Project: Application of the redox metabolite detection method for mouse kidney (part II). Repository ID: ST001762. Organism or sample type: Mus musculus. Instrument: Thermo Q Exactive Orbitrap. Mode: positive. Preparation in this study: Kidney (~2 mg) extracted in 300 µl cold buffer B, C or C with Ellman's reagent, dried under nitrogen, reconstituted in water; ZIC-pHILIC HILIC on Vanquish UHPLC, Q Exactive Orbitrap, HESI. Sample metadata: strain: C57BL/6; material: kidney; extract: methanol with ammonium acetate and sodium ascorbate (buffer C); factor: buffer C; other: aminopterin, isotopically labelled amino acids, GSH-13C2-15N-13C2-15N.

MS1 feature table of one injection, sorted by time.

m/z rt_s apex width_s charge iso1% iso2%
394.112 625 4.2e5 15 - - -
309.165 625 3.8e5 15 - - -
248.087 625 2.6e5 26 - - -
233.042 625 2.4e5 15 - - -
271.140 625 2.3e5 13 - - -
427.032 625 2.3e5 15 - - -
176.164 625 2.2e5 24 - - -
97.028 625 2.0e5 15 - - -
298.176 625 1.9e5 13 - - -
245.038 625 1.7e5 13 - - -
257.124 625 1.6e5 13 - - -
242.029 625 1.3e5 11 - - -
234.077 625 1.1e5 15 - - -
407.269 625 1.1e5 41 - - -
304.114 625 1.0e5 28 - - -
388.124 625 1.0e5 13 - - -
234.108 625 1.0e5 15 - - -
151.112 625 9.4e4 17 - - -
106.050 625 9.0e4 11 - - -
239.149 625 8.9e4 15 - - -
329.182 625 8.8e4 24 - - -
157.080 625 8.6e4 22 - - -
100.076 625 8.6e4 22 - - -
368.425 625 8.4e4 22 - - -
251.069 625 7.9e4 13 - - -
214.032 625 7.9e4 19 - - -
252.159 625 7.1e4 35 - - -
512.056 628 5.2e5 9 - - -
362.156 628 2.4e5 20 - - -
437.203 628 2.1e5 11 - - -
382.050 628 2.1e5 11 - - -
292.114 628 1.9e5 17 - - -
279.101 628 1.9e5 85 - - -
352.114 628 1.7e5 20 - - -
748.298 628 1.6e5 17 - - -
414.161 628 1.5e5 13 - - -
319.186 628 1.4e5 13 - - -
653.075 628 1.3e5 9 - - -
427.219 628 1.3e5 11 - - -
372.213 628 1.2e5 13 - - -
284.160 628 1.2e5 13 - - -
614.143 628 1.2e5 13 - - -
302.171 628 1.1e5 17 - - -
610.184 628 9.4e4 39 - - -
298.096 628 8.9e4 32 - - -
398.156 628 8.4e4 9 - - -
463.147 628 8.2e4 9 - - -
214.180 628 7.7e4 20 - - -
321.165 628 7.3e4 9 - - -
238.038 630 6.4e5 17 - - -
349.135 630 6.1e5 26 1 17 -
631.093 630 3.6e5 9 - - -
272.089 630 2.8e5 15 - - -
383.105 630 2.3e5 15 - - -
353.207 630 2.1e5 15 - - -
185.990 630 1.4e5 19 - - -
295.165 630 1.2e5 13 - - -
374.062 630 9.3e4 17 - - -
569.056 630 9.3e4 15 - - -
186.149 630 7.5e4 22 - - -
278.098 632 4.8e5 13 - - -
220.004 632 3.6e5 17 - - -
159.149 632 1.1e5 41 - - -
272.068 632 1.1e5 35 - - -
213.016 632 8.9e4 9 - - -
516.947 632 7.7e4 11 - - -
286.176 634 8.7e5 15 1 14 -
246.108 634 7.9e5 19 - - -
232.140 634 5.7e5 22 - - -
446.047 634 5.3e5 13 - - -
221.077 634 4.1e5 15 - - -
565.084 634 3.3e5 11 - - -
422.979 634 2.3e5 13 - - -
120.966 634 2.0e5 22 - - -
343.012 634 1.7e5 15 - - -
208.045 634 1.7e5 100 - - -
372.046 634 1.4e5 11 - - -
444.961 634 1.2e5 13 - - -
211.200 634 1.1e5 52 - - -
532.187 634 1.1e5 13 - - -
422.225 634 9.2e4 13 - - -
263.136 634 8.4e4 13 - - -
143.023 634 7.7e4 9 - - -
251.000 634 7.7e4 28 - - -
261.155 636 6.8e5 19 1 11 -
271.105 636 5.7e5 17 - - -
176.961 636 4.5e5 17 - - -
384.150 636 4.0e5 17 1 14 -
272.060 636 3.7e5 37 - - -
465.078 636 2.9e5 13 - - -
284.121 636 2.6e5 20 - - -
545.987 636 2.1e5 11 - - -
347.229 636 1.5e5 15 - - -
309.075 636 1.4e5 19 - - -
504.172 636 1.3e5 13 - - -
179.982 636 1.3e5 13 - - -
177.958 636 1.2e5 17 - - -
234.144 636 1.0e5 13 - - -
203.007 636 1.0e5 15 - - -
245.113 636 8.8e4 13 - - -
424.986 636 7.8e4 13 - - -
183.149 636 6.9e4 20 - - -
353.065 638 9.3e5 17 1 11 -
402.056 638 5.6e5 13 - - -
434.142 638 4.8e5 15 1 18 -
263.123 638 4.4e5 26 - - -
306.095 638 2.2e5 11 - - -
299.970 638 2.2e5 15 - - -
305.109 638 2.1e5 15 - - -
283.967 638 2.0e5 19 - - -
543.076 638 1.5e5 9 - - -
145.050 638 1.5e5 17 - - -
502.944 638 1.4e5 9 - - -
473.904 638 1.2e5 15 - - -
200.032 638 1.2e5 15 - - -
746.719 638 1.1e5 9 - - -
136.931 638 9.5e4 17 - - -
256.927 638 9.5e4 13 - - -
379.936 638 9.4e4 13 - - -
426.070 638 8.8e4 11 - - -
218.984 638 8.5e4 11 - - -
245.124 638 8.5e4 19 - - -
247.111 638 8.0e4 13 - - -
195.968 638 8.0e4 13 - - -
212.032 641 2.5e5 13 - - -
170.021 641 1.9e5 15 - - -
278.063 641 1.6e5 13 - - -
401.918 641 1.4e5 15 - - -
279.686 641 9.5e4 19 - - -
814.329 641 8.7e4 15 - - -
271.067 643 7.5e5 39 - - -
283.019 643 4.4e5 15 - - -
109.028 643 3.4e5 15 - - -
142.948 643 2.4e5 19 - - -
263.052 643 2.1e5 13 - - -
303.118 643 1.8e5 30 - - -
314.075 643 1.3e5 15 - - -
424.038 643 1.1e5 9 - - -
207.005 643 9.6e4 11 - - -
321.952 643 9.4e4 17 - - -
267.134 643 8.4e4 9 - - -
374.129 643 7.5e4 26 - - -
746.804 643 7.3e4 11 - - -
335.074 645 4.8e5 13 - - -
333.177 645 4.5e5 13 - - -
444.067 645 4.5e5 13 2 30 -
325.160 645 3.3e5 28 - - -
295.059 645 2.2e5 22 - - -
290.086 645 1.5e5 13 - - -
472.578 645 1.4e5 22 - - -
353.155 645 1.2e5 13 - - -
430.862 645 1.1e5 15 - - -
325.071 645 1.0e5 9 - - -
330.079 645 1.0e5 11 - - -
318.122 645 9.0e4 9 - - -
318.202 645 7.5e4 9 - - -
223.074 647 1.0e6 15 1 9 -
383.229 647 7.5e5 15 1 18 -
887.127 647 4.6e5 15 1 34 -
459.116 647 4.1e5 13 - - -
688.894 647 1.8e5 26 - - -
261.037 647 1.8e5 22 - - -
304.186 647 1.6e5 15 - - -
360.140 647 1.5e5 19 - - -
653.132 647 1.5e5 13 - - -
312.116 647 1.5e5 11 - - -
297.144 647 1.4e5 15 - - -
191.139 647 1.1e5 28 - - -
944.148 647 1.1e5 15 - - -
290.171 647 1.1e5 26 - - -
257.053 647 1.1e5 13 - - -
172.116 647 1.0e5 39 - - -
325.113 647 1.0e5 13 - - -
86.060 647 9.9e4 34 - - -
106.050 647 8.6e4 24 - - -
380.112 649 9.8e5 13 1 17 -
268.048 649 7.3e5 17 - - -
522.203 649 5.2e5 17 1 20 -
226.128 649 4.7e5 22 - - -
289.175 649 2.2e5 13 - - -
304.150 649 1.6e5 13 - - -
378.151 649 9.0e4 11 - - -
398.109 649 8.2e4 9 - - -
260.160 651 1.0e6 13 1 10 -
274.176 651 9.8e5 15 1 12 -
162.112 651 9.5e5 9 - - -
273.037 651 4.4e5 15 - - -
411.074 651 3.7e5 15 - - -
688.972 651 3.2e5 45 - - -
313.029 651 3.0e5 15 - - -
165.087 651 1.9e5 15 - - -
261.071 651 1.9e5 17 - - -
279.071 651 1.7e5 15 - - -
528.187 651 1.2e5 13 - - -
250.092 651 9.1e4 9 - - -
139.018 651 8.8e4 13 - - -
525.016 651 7.7e4 13 - - -
300.074 654 1.0e6 15 1 10 9
561.193 654 9.5e5 15 1 25 -
233.149 654 6.9e5 17 - - -
275.171 654 6.8e5 17 - - -
339.140 654 5.8e5 19 1 17 -
219.005 654 5.6e5 15 - - -
237.016 654 5.5e5 15 - - -
527.159 654 5.0e5 17 1 19 -
348.140 654 4.6e5 17 - - -
308.127 654 4.0e5 13 1 23 -
377.112 654 3.2e5 13 - - -
346.041 654 2.2e5 19 - - -
214.047 654 1.8e5 13 - - -
112.050 654 1.7e5 30 - - -
219.026 654 1.6e5 15 - - -
232.042 654 1.4e5 30 - - -
235.169 654 1.2e5 66 - - -
588.087 654 1.1e5 11 - - -
404.214 654 1.0e5 13 - - -
442.930 654 9.0e4 15 - - -
251.069 654 8.5e4 26 - - -
384.176 654 7.9e4 9 - - -
366.133 654 7.6e4 11 - - -
266.069 654 7.0e4 9 - - -
746.136 655 2.7e5 18 2 95 -
948.214 656 6.5e5 17 2 75 -
411.114 656 4.6e5 13 - - -
453.198 656 4.6e5 11 - - -
947.964 656 3.1e5 15 2 184 -
152.070 656 2.9e5 45 - - -
469.050 656 2.7e5 13 - - -
279.112 656 2.6e5 15 - - -
315.095 656 2.2e5 17 - - -
147.113 656 1.8e5 34 - - -
252.053 656 1.8e5 43 - - -
230.027 656 1.4e5 30 - - -
234.077 656 1.4e5 52 - - -
365.082 656 1.4e5 17 - - -
427.039 656 1.4e5 13 - - -
261.144 656 1.3e5 17 - - -
235.128 656 1.3e5 11 - - -
122.027 656 1.3e5 58 - - -
176.037 656 1.3e5 11 - - -
310.176 656 1.1e5 9 - - -
359.192 656 1.0e5 15 - - -
116.071 656 9.3e4 15 - - -
251.185 656 8.5e4 24 - - -
365.105 656 8.1e4 15 - - -
268.967 656 8.0e4 11 - - -
258.144 658 9.7e5 17 1 11 -
562.155 658 5.0e5 13 1 24 -
746.302 658 4.7e5 17 - - -
746.219 658 4.7e5 6 - - -
529.971 658 4.3e5 19 1 31 -
400.146 658 3.8e5 13 - - -
273.144 658 3.0e5 15 - - -
144.065 658 2.7e5 17 - - -
303.047 658 2.3e5 15 - - -
421.156 658 2.3e5 15 - - -
389.068 658 2.0e5 17 - - -
255.101 658 1.8e5 15 - - -
567.062 658 1.8e5 13 - - -
758.773 658 1.7e5 11 - - -
260.044 658 1.7e5 19 - - -
279.154 658 1.7e5 15 - - -
172.152 658 1.2e5 63 - - -
171.099 658 1.1e5 11 - - -
330.008 658 1.1e5 39 - - -
172.116 658 1.0e5 26 - - -
226.180 658 9.2e4 32 - - -
282.144 658 8.4e4 9 - - -
627.949 658 7.8e4 15 - - -
710.035 658 7.7e4 9 - - -
368.121 660 7.9e5 13 1 12 -
589.045 660 7.5e5 15 1 15 -
254.087 660 6.1e5 24 - - -
252.992 660 5.5e5 26 - - -
654.061 660 4.9e5 15 1 21 -
257.124 660 4.1e5 17 - - -
611.026 660 1.8e5 15 - - -
813.965 660 1.6e5 19 - - -
450.208 660 1.5e5 9 - - -
274.014 660 1.5e5 17 - - -
426.991 660 1.4e5 13 - - -
426.036 660 1.4e5 11 - - -
335.054 660 1.3e5 19 - - -
330.166 660 9.5e4 15 - - -
209.077 660 7.3e4 13 - - -
246.144 662 3.0e5 28 - - -
191.066 662 1.8e5 17 - - -
570.999 662 1.5e5 15 - - -
97.028 662 1.2e5 24 - - -
304.161 662 1.2e5 17 - - -
140.126 662 9.4e4 13 - - -
178.131 662 7.8e4 13 - - -
746.552 664 2.9e5 37 - - -
814.147 664 2.8e5 22 - - -
90.091 664 2.0e5 34 - - -
261.180 664 1.6e5 13 - - -
271.140 664 1.4e5 11 - - -
155.107 664 1.2e5 34 - - -
142.948 664 1.1e5 17 - - -
353.134 664 9.4e4 9 - - -
506.099 666 7.2e5 17 1 20 -
689.049 666 4.8e5 9 - - -
307.150 666 3.1e5 28 - - -
391.182 666 2.3e5 22 - - -
746.719 666 2.2e5 9 - - -
182.081 666 2.1e5 15 - - -
181.008 666 1.8e5 32 - - -
500.100 666 1.8e5 15 - - -
130.086 666 1.5e5 71 - - -
237.196 666 1.1e5 9 - - -
328.011 666 1.1e5 13 - - -
333.140 666 9.0e4 15 - - -
180.110 666 8.9e4 11 - - -
214.180 666 8.1e4 11 - - -
727.123 669 7.4e5 11 1 26 -
305.181 669 7.2e5 13 - - -
104.135 669 5.1e5 11 - - -
483.182 669 3.9e5 15 - - -
689.203 669 3.8e5 9 - - -
715.219 669 3.7e5 11 - - -
721.171 669 3.4e5 11 - - -
689.125 669 3.3e5 13 - - -
288.155 669 3.1e5 15 - - -
538.083 669 2.9e5 15 - - -
104.100 669 2.8e5 13 - - -
291.118 669 2.4e5 13 - - -
290.145 669 1.9e5 13 - - -
505.085 669 1.7e5 9 - - -
487.118 669 1.7e5 19 - - -
488.395 669 1.6e5 165 - - -
616.050 669 1.6e5 11 - - -
402.021 669 1.3e5 11 - - -
265.139 669 1.2e5 15 - - -
165.055 669 1.1e5 13 - - -
104.099 669 1.0e5 15 - - -
116.107 669 8.0e4 13 - - -
746.469 671 4.8e5 40 - - -
347.167 671 4.5e5 15 - - -
403.171 671 4.4e5 11 - - -
746.087 671 3.1e5 15 - - -
375.114 671 3.0e5 11 - - -
448.167 671 2.8e5 11 - - -
442.042 671 2.3e5 15 - - -
247.165 671 1.9e5 15 - - -
364.041 671 1.6e5 9 - - -
391.146 671 1.4e5 32 - - -
402.162 671 1.2e5 11 - - -
131.118 671 1.2e5 17 - - -
569.200 671 1.0e5 9 - - -
232.129 671 8.0e4 11 - - -
104.078 673 4.9e5 22 - - -
766.064 673 3.7e5 13 - - -
296.043 673 2.7e5 19 - - -
84.044 673 1.7e5 9 - - -
572.040 673 8.5e4 9 - - -
139.112 673 8.3e4 9 - - -
104.113 675 5.5e5 30 - - -
392.166 675 3.3e5 15 - - -
104.117 675 2.7e5 19 - - -
310.169 675 2.4e5 28 - - -
127.039 675 1.6e5 15 - - -
82.675 675 1.4e5 11 - - -
190.034 675 1.4e5 56 - - -
790.152 675 1.4e5 9 - - -
160.060 675 1.2e5 22 - - -
318.025 675 1.1e5 9 - - -
82.674 675 9.5e4 13 - - -
483.015 677 8.7e5 19 1 17 55
104.135 677 7.0e5 9 - - -
746.384 677 5.8e5 8 - - -
373.046 677 4.6e5 15 - - -
104.114 677 3.4e5 19 - - -
606.132 677 2.9e5 13 - - -
225.016 677 2.3e5 11 - - -
148.114 677 2.3e5 28 - - -
234.144 677 2.1e5 22 - - -
339.058 677 2.0e5 11 - - -
283.018 677 2.0e5 19 - - -
401.119 677 1.9e5 15 - - -
301.079 677 1.9e5 13 - - -
165.087 679 1.1e6 9 - - -
118.086 679 1.0e6 15 - - -
187.000 679 9.4e5 17 - - -
249.108 679 7.7e5 6 - - -
230.095 679 7.4e5 9 - - -
231.097 679 7.1e5 6 - - -
114.066 679 7.0e5 6 - - -
118.061 679 7.0e5 6 - - -
320.108 679 6.3e5 15 - - -
119.085 679 6.3e5 513 - - -
261.037 679 4.8e5 33 - - -
252.107 679 4.3e5 6 - - -
97.991 679 4.3e5 359 - - -
298.052 679 3.9e5 15 - - -
220.081 679 3.9e5 6 - - -
298.096 679 3.6e5 6 - - -
399.224 679 3.0e5 17 - - -
278.063 679 2.9e5 13 - - -
305.134 679 2.8e5 9 - - -
180.086 679 2.7e5 17 - - -
